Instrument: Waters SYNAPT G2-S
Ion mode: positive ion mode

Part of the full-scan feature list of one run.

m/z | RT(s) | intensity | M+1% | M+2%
417.033 | 1170 | 1.0e3 | - | -
280.191 | 1170 | 8.5e2 | - | -
355.219 | 1170 | 5.9e2 | - | -
308.231 | 1170 | 5.3e2 | - | -
577.516 | 1170 | 5.0e2 | - | -
388.393 | 1174 | 1.5e3 | - | -
429.240 | 1174 | 1.0e3 | - | -
845.698 | 1174 | 9.7e2 | - | -
188.128 | 1174 | 5.3e2 | - | -
322.133 | 1174 | 4.9e2 | - | -
611.356 | 1174 | 4.6e2 | - | -
402.408 | 1174 | 4.5e2 | - | -
500.155 | 1174 | 3.9e2 | - | -
701.412 | 1178 | 9.4e2 | - | -
459.278 | 1178 | 7.1e2 | - | -
753.238 | 1178 | 6.6e2 | - | -
783.139 | 1178 | 6.0e2 | - | -
813.624 | 1178 | 5.0e2 | - | -
358.065 | 1178 | 4.9e2 | - | -
399.357 | 1178 | 4.8e2 | - | -
472.573 | 1178 | 4.8e2 | - | -
687.443 | 1178 | 4.6e2 | - | -
336.690 | 1182 | 7.6e2 | - | -
781.159 | 1182 | 7.3e2 | - | -
452.607 | 1182 | 7.0e2 | - | -
665.419 | 1182 | 6.1e2 | - | -
290.206 | 1182 | 4.4e2 | - | -
717.366 | 1182 | 4.3e2 | - | -
165.139 | 1182 | 4.2e2 | - | -
251.046 | 1186 | 8.4e2 | - | -
693.174 | 1186 | 8.3e2 | - | -
246.784 | 1186 | 6.9e2 | - | -
628.495 | 1186 | 6.3e2 | - | -
470.577 | 1186 | 6.1e2 | - | -
543.127 | 1186 | 5.6e2 | - | -
516.539 | 1186 | 5.1e2 | - | -
685.438 | 1186 | 4.7e2 | - | -
299.162 | 1186 | 4.3e2 | - | -
179.119 | 1186 | 3.9e2 | - | -
497.595 | 1186 | 3.4e2 | - | -
843.670 | 1190 | 8.9e2 | - | -
708.130 | 1190 | 7.1e2 | - | -
318.278 | 1190 | 6.8e2 | - | -
252.208 | 1190 | 5.9e2 | - | -
335.124 | 1190 | 4.9e2 | - | -
415.254 | 1194 | 1.0e3 | - | -
369.427 | 1194 | 6.6e2 | - | -
439.203 | 1194 | 6.5e2 | - | -
407.334 | 1194 | 5.1e2 | - | -
311.244 | 1194 | 4.9e2 | - | -
703.417 | 1194 | 4.7e2 | - | -
164.107 | 1194 | 4.6e2 | - | -
151.097 | 1194 | 4.4e2 | - | -
154.123 | 1194 | 4.2e2 | - | -
652.411 | 1199 | 7.9e2 | - | -
250.191 | 1199 | 7.6e2 | - | -
468.580 | 1199 | 6.9e2 | - | -
665.455 | 1199 | 6.6e2 | - | -
262.755 | 1199 | 4.7e2 | - | -
340.393 | 1199 | 4.6e2 | - | -
281.100 | 1199 | 3.9e2 | - | -
752.233 | 1202 | 2.8e3 | 29 | -
539.160 | 1202 | 1.1e3 | - | -
259.282 | 1202 | 8.9e2 | - | -
631.112 | 1202 | 8.7e2 | - | -
342.014 | 1202 | 8.5e2 | - | -
325.213 | 1202 | 6.3e2 | - | -
543.133 | 1202 | 5.9e2 | - | -
495.265 | 1202 | 4.9e2 | - | -
750.516 | 1202 | 4.7e2 | - | -
198.160 | 1202 | 4.5e2 | - | -
520.138 | 1202 | 4.5e2 | - | -
264.755 | 1202 | 4.3e2 | - | -
737.475 | 1202 | 4.1e2 | - | -
215.256 | 1202 | 3.9e2 | - | -
111.092 | 1207 | 1.2e3 | - | -
710.204 | 1207 | 1.1e3 | - | -
144.102 | 1207 | 6.9e2 | - | -
244.787 | 1207 | 6.1e2 | - | -
740.459 | 1207 | 5.9e2 | - | -
338.687 | 1207 | 5.7e2 | - | -
354.284 | 1207 | 5.3e2 | - | -
328.209 | 1207 | 5.3e2 | - | -
119.088 | 1207 | 4.8e2 | - | -
803.656 | 1207 | 4.5e2 | - | -
441.298 | 1207 | 4.2e2 | - | -
591.385 | 1207 | 3.2e2 | - | -
322.713 | 1211 | 6.9e2 | - | -
454.604 | 1211 | 6.2e2 | - | -
763.227 | 1211 | 5.9e2 | - | -
705.488 | 1211 | 5.7e2 | - | -
389.396 | 1211 | 5.4e2 | - | -
815.656 | 1211 | 5.3e2 | - | -
693.447 | 1211 | 5.3e2 | - | -
366.409 | 1211 | 4.8e2 | - | -
764.216 | 1211 | 3.6e2 | - | -
129.103 | 1214 | 1.0e3 | - | -
305.186 | 1214 | 5.7e2 | - | -
479.276 | 1214 | 4.6e2 | - | -
498.237 | 1214 | 4.3e2 | - | -
526.429 | 1214 | 4.1e2 | - | -
278.107 | 1214 | 3.8e2 | - | -
318.282 | 1214 | 3.5e2 | - | -
776.572 | 1214 | 3.5e2 | - | -
167.118 | 1214 | 3.1e2 | - | -
170.128 | 1219 | 1.1e3 | - | -
388.252 | 1219 | 6.9e2 | - | -
537.487 | 1219 | 6.4e2 | - | -
652.406 | 1219 | 5.5e2 | - | -
632.109 | 1219 | 5.1e2 | - | -
341.349 | 1219 | 4.7e2 | - | -
322.135 | 1223 | 6.0e2 | - | -
495.599 | 1223 | 5.9e2 | - | -
367.156 | 1223 | 5.4e2 | - | -
693.178 | 1223 | 5.1e2 | - | -
723.521 | 1223 | 4.5e2 | - | -
745.546 | 1223 | 4.0e2 | - | -
379.192 | 1223 | 3.7e2 | - | -
349.182 | 1228 | 1.0e3 | - | -
533.348 | 1228 | 6.4e2 | - | -
552.632 | 1228 | 6.3e2 | - | -
808.738 | 1228 | 4.9e2 | - | -
104.107 | 1231 | 2.1e3 | - | -
723.502 | 1231 | 1.2e3 | - | -
427.387 | 1231 | 7.6e2 | - | -
334.692 | 1231 | 6.6e2 | - | -
549.484 | 1231 | 4.7e2 | - | -
509.361 | 1231 | 4.5e2 | - | -
521.136 | 1231 | 3.1e2 | - | -
693.460 | 1236 | 5.4e2 | - | -
260.761 | 1236 | 5.1e2 | - | -
512.415 | 1236 | 4.9e2 | - | -
781.505 | 1236 | 3.4e2 | - | -
836.250 | 1240 | 1.0e3 | - | -
585.281 | 1240 | 8.5e2 | - | -
817.671 | 1240 | 8.3e2 | - | -
401.264 | 1240 | 6.0e2 | - | -
415.259 | 1240 | 4.8e2 | - | -
153.092 | 1240 | 4.2e2 | - | -
453.208 | 1243 | 2.3e3 | - | -
633.111 | 1243 | 7.1e2 | - | -
752.641 | 1243 | 5.5e2 | - | -
256.263 | 1243 | 4.9e2 | - | -
655.381 | 1243 | 4.6e2 | - | -
331.152 | 1243 | 4.4e2 | - | -
456.602 | 1243 | 4.2e2 | - | -
336.689 | 1248 | 7.8e2 | - | -
673.344 | 1248 | 5.7e2 | - | -
184.170 | 1248 | 5.7e2 | - | -
541.263 | 1251 | 1.4e3 | - | -
831.669 | 1251 | 7.4e2 | - | -
371.326 | 1251 | 7.1e2 | - | -
751.567 | 1251 | 7.0e2 | - | -
527.249 | 1251 | 6.7e2 | - | -
752.249 | 1251 | 5.9e2 | - | -
210.182 | 1251 | 5.9e2 | - | -
635.410 | 1251 | 5.2e2 | - | -
497.597 | 1251 | 4.1e2 | - | -
619.418 | 1251 | 3.3e2 | - | -
269.266 | 1256 | 5.6e2 | - | -
454.211 | 1256 | 4.8e2 | - | -
437.234 | 1256 | 4.7e2 | - | -
335.339 | 1256 | 4.6e2 | - | -
827.635 | 1256 | 4.2e2 | - | -
457.300 | 1256 | 3.4e2 | - | -
750.560 | 1260 | 8.4e2 | - | -
845.704 | 1260 | 6.3e2 | - | -
402.406 | 1260 | 5.3e2 | - | -
144.928 | 1260 | 5.0e2 | - | -
193.147 | 1260 | 4.1e2 | - | -
822.755 | 1260 | 4.1e2 | - | -
224.128 | 1265 | 5.7e2 | - | -
516.540 | 1265 | 5.5e2 | - | -
605.392 | 1265 | 5.3e2 | - | -
762.229 | 1268 | 9.4e2 | - | -
209.010 | 1268 | 6.1e2 | - | -
567.327 | 1268 | 5.5e2 | - | -
621.405 | 1268 | 5.3e2 | - | -
395.162 | 1268 | 5.1e2 | - | -
411.182 | 1268 | 5.0e2 | - | -
434.312 | 1268 | 4.0e2 | - | -
746.561 | 1268 | 4.0e2 | - | -
813.599 | 1272 | 7.6e2 | - | -
761.389 | 1272 | 7.4e2 | - | -
561.365 | 1272 | 6.3e2 | - | -
570.595 | 1272 | 5.3e2 | - | -
744.547 | 1272 | 4.8e2 | - | -
366.409 | 1272 | 4.5e2 | - | -
284.295 | 1272 | 3.9e2 | - | -
306.306 | 1277 | 1.7e3 | - | -
374.341 | 1277 | 9.7e2 | - | -
465.343 | 1277 | 8.7e2 | - | -
271.152 | 1277 | 6.2e2 | - | -
470.579 | 1277 | 6.0e2 | - | -
814.620 | 1277 | 5.5e2 | - | -
705.491 | 1277 | 5.0e2 | - | -
669.622 | 1277 | 4.6e2 | - | -
500.155 | 1277 | 4.5e2 | - | -
304.743 | 1277 | 4.1e2 | - | -
206.130 | 1277 | 4.0e2 | - | -
703.497 | 1277 | 3.9e2 | - | -
841.670 | 1280 | 1.2e3 | - | -
401.266 | 1280 | 7.5e2 | - | -
503.331 | 1280 | 7.5e2 | - | -
383.248 | 1280 | 4.9e2 | - | -
223.064 | 1280 | 4.9e2 | - | -
399.252 | 1285 | 8.2e2 | - | -
175.145 | 1285 | 6.2e2 | - | -
813.639 | 1285 | 6.0e2 | - | -
251.047 | 1285 | 4.9e2 | - | -
325.328 | 1285 | 4.9e2 | - | -
313.320 | 1285 | 4.7e2 | - | -
848.769 | 1285 | 4.6e2 | - | -
195.120 | 1285 | 3.5e2 | - | -
515.536 | 1289 | 2.1e3 | - | -
693.449 | 1289 | 7.0e2 | - | -
250.191 | 1289 | 6.0e2 | - | -
459.482 | 1289 | 5.9e2 | - | -
679.438 | 1289 | 5.4e2 | - | -
340.392 | 1289 | 5.3e2 | - | -
403.360 | 1289 | 5.1e2 | - | -
731.120 | 1289 | 4.9e2 | - | -
358.068 | 1289 | 4.9e2 | - | -
815.613 | 1289 | 4.5e2 | - | -
388.253 | 1289 | 3.9e2 | - | -
162.091 | 1289 | 3.8e2 | - | -
459.280 | 1294 | 6.7e2 | - | -
707.117 | 1294 | 6.5e2 | - | -
842.675 | 1294 | 5.3e2 | - | -
707.469 | 1294 | 4.8e2 | - | -
824.772 | 1294 | 4.3e2 | - | -
261.197 | 1294 | 4.2e2 | - | -
541.259 | 1297 | 1.3e3 | - | -
522.598 | 1297 | 1.2e3 | - | -
283.175 | 1297 | 8.7e2 | - | -
476.307 | 1297 | 7.8e2 | - | -
827.652 | 1297 | 6.9e2 | - | -
786.608 | 1297 | 6.3e2 | - | -
495.263 | 1297 | 5.9e2 | - | -
723.523 | 1297 | 5.7e2 | - | -
537.486 | 1297 | 5.5e2 | - | -
512.415 | 1297 | 5.1e2 | - | -
285.141 | 1297 | 5.0e2 | - | -
431.391 | 1297 | 4.3e2 | - | -
101.009 | 1297 | 4.1e2 | - | -
836.244 | 1301 | 1.6e3 | - | -
266.195 | 1301 | 6.7e2 | - | -
402.408 | 1301 | 6.5e2 | - | -
116.892 | 1301 | 5.6e2 | - | -
749.510 | 1301 | 3.9e2 | - | -
787.604 | 1306 | 1.1e3 | 66 | -
335.126 | 1306 | 7.6e2 | - | -
762.230 | 1306 | 7.5e2 | - | -
483.174 | 1306 | 6.4e2 | - | -
345.168 | 1306 | 5.5e2 | - | -
328.209 | 1306 | 5.2e2 | - | -
297.217 | 1306 | 5.1e2 | - | -
844.682 | 1309 | 9.6e2 | - | -
629.314 | 1309 | 9.5e2 | - | -
605.404 | 1309 | 5.5e2 | - | -
706.501 | 1309 | 5.0e2 | - | -
278.110 | 1309 | 4.4e2 | - | -
649.431 | 1309 | 3.9e2 | - | -
320.217 | 1314 | 1.3e3 | - | -
815.632 | 1314 | 1.1e3 | - | -
836.221 | 1314 | 8.8e2 | - | -
389.192 | 1314 | 5.7e2 | - | -
761.597 | 1314 | 5.5e2 | - | -
753.481 | 1314 | 5.4e2 | - | -
567.331 | 1317 | 7.8e2 | - | -
759.563 | 1317 | 6.4e2 | - | -
399.357 | 1317 | 6.0e2 | - | -
747.548 | 1317 | 4.8e2 | - | -
193.170 | 1317 | 4.2e2 | - | -
792.665 | 1317 | 4.1e2 | - | -
226.144 | 1317 | 4.0e2 | - | -
571.269 | 1317 | 3.5e2 | - | -
845.680 | 1322 | 1.1e3 | - | -
614.184 | 1322 | 9.3e2 | - | -
709.448 | 1322 | 7.4e2 | - | -
693.177 | 1322 | 6.5e2 | - | -
327.077 | 1322 | 6.4e2 | - | -
837.614 | 1322 | 5.3e2 | - | -
655.380 | 1322 | 5.2e2 | - | -
718.520 | 1322 | 4.4e2 | - | -
175.133 | 1322 | 4.0e2 | - | -
415.254 | 1326 | 7.1e2 | - | -
479.276 | 1326 | 6.6e2 | - | -
734.529 | 1326 | 6.3e2 | - | -
354.284 | 1326 | 5.2e2 | - | -
335.340 | 1326 | 4.6e2 | - | -
793.539 | 1326 | 4.3e2 | - | -
835.594 | 1329 | 7.3e2 | - | -
720.514 | 1329 | 7.2e2 | - | -
564.360 | 1329 | 6.1e2 | - | -
103.956 | 1329 | 6.1e2 | - | -
381.110 | 1329 | 5.2e2 | - | -
383.254 | 1329 | 3.6e2 | - | -
673.336 | 1334 | 9.9e2 | - | -
841.679 | 1334 | 7.3e2 | - | -
847.704 | 1334 | 6.5e2 | - | -
816.633 | 1334 | 6.3e2 | - | -
840.641 | 1334 | 5.6e2 | - | -
331.149 | 1334 | 5.4e2 | - | -
799.615 | 1334 | 5.2e2 | - | -
829.661 | 1338 | 1.5e3 | - | -
552.632 | 1338 | 7.2e2 | - | -
832.671 | 1338 | 6.4e2 | - | -
473.319 | 1338 | 5.8e2 | - | -
476.303 | 1338 | 5.2e2 | - | -
838.610 | 1338 | 4.6e2 | - | -
785.569 | 1338 | 4.4e2 | - | -
110.072 | 1338 | 4.1e2 | - | -
365.277 | 1343 | 7.6e2 | - | -
776.584 | 1343 | 4.3e2 | - | -
781.137 | 1346 | 1.2e3 | - | -
760.581 | 1346 | 6.0e2 | - | -
323.200 | 1346 | 5.4e2 | - | -
679.438 | 1346 | 5.2e2 | - | -
348.157 | 1346 | 4.5e2 | - | -
696.431 | 1346 | 4.1e2 | - | -
308.231 | 1346 | 3.5e2 | - | -
789.636 | 1351 | 9.9e2 | - | -
522.602 | 1351 | 9.2e2 | - | -
801.629 | 1351 | 9.0e2 | - | -
668.609 | 1351 | 8.3e2 | - | -
813.603 | 1351 | 7.9e2 | - | -
465.348 | 1351 | 7.4e2 | - | -
170.137 | 1351 | 7.3e2 | - | -
343.299 | 1351 | 6.7e2 | - | -
839.636 | 1351 | 6.5e2 | - | -
503.332 | 1351 | 6.1e2 | - | -
831.648 | 1351 | 4.7e2 | - | -
285.138 | 1351 | 4.5e2 | - | -
649.414 | 1355 | 6.2e2 | - | -
746.556 | 1355 | 4.6e2 | - | -
832.646 | 1355 | 4.2e2 | - | -
846.695 | 1358 | 1.3e3 | - | -
607.388 | 1358 | 8.7e2 | - | -
731.144 | 1358 | 8.7e2 | - | -
437.203 | 1358 | 7.4e2 | - | -
773.603 | 1358 | 6.7e2 | - | -
703.411 | 1358 | 6.6e2 | - | -
661.464 | 1358 | 5.6e2 | - | -
101.009 | 1358 | 4.7e2 | - | -
301.075 | 1358 | 4.4e2 | - | -
345.139 | 1358 | 4.0e2 | - | -
193.170 | 1358 | 3.8e2 | - | -
779.153 | 1363 | 3.1e3 | - | -
375.213 | 1363 | 1.8e3 | - | -
842.673 | 1363 | 9.9e2 | - | -
708.125 | 1363 | 8.9e2 | - | -
621.389 | 1363 | 8.7e2 | - | -
812.596 | 1363 | 8.3e2 | - | -
782.159 | 1363 | 6.0e2 | - | -
278.107 | 1363 | 5.6e2 | - | -
315.179 | 1363 | 5.3e2 | - | -
732.128 | 1363 | 5.0e2 | - | -
830.622 | 1363 | 4.9e2 | - | -
144.928 | 1363 | 4.5e2 | - | -
833.693 | 1363 | 4.3e2 | - | -
843.687 | 1367 | 2.0e3 | - | -
629.309 | 1367 | 9.5e2 | - | -
591.383 | 1367 | 7.4e2 | - | -
813.641 | 1367 | 7.2e2 | - | -
527.244 | 1367 | 6.9e2 | - | -
787.578 | 1367 | 6.4e2 | - | -
786.607 | 1367 | 6.0e2 | - | -
244.787 | 1367 | 5.4e2 | - | -
353.220 | 1367 | 5.4e2 | - | -
719.517 | 1367 | 5.1e2 | - | -
223.064 | 1367 | 4.9e2 | - | -
753.463 | 1367 | 4.7e2 | - | -
838.235 | 1367 | 3.5e2 | - | -
814.636 | 1372 | 9.2e2 | - | -
842.658 | 1372 | 8.6e2 | - | -
774.584 | 1372 | 6.2e2 | - | -
706.500 | 1372 | 6.0e2 | - | -
429.296 | 1372 | 6.0e2 | - | -
389.191 | 1372 | 5.7e2 | - | -
310.222 | 1372 | 5.7e2 | - | -
272.197 | 1372 | 5.1e2 | - | -
649.429 | 1372 | 5.1e2 | - | -
841.627 | 1372 | 4.6e2 | - | -
835.588 | 1375 | 7.9e2 | - | -
731.529 | 1375 | 7.7e2 | - | -
605.403 | 1375 | 6.1e2 | - | -
652.407 | 1375 | 6.0e2 | - | -
746.565 | 1375 | 6.0e2 | - | -
849.442 | 1375 | 5.3e2 | - | -
831.677 | 1380 | 2.5e3 | - | -
844.673 | 1380 | 8.7e2 | - | -
170.130 | 1380 | 7.5e2 | - | -
428.372 | 1380 | 6.3e2 | - | -
804.662 | 1380 | 6.1e2 | - | -
376.360 | 1380 | 5.8e2 | - | -
489.051 | 1380 | 5.2e2 | - | -
136.062 | 1380 | 4.6e2 | - | -
468.389 | 1380 | 3.7e2 | - | -
786.599 | 1384 | 9.4e2 | - | -
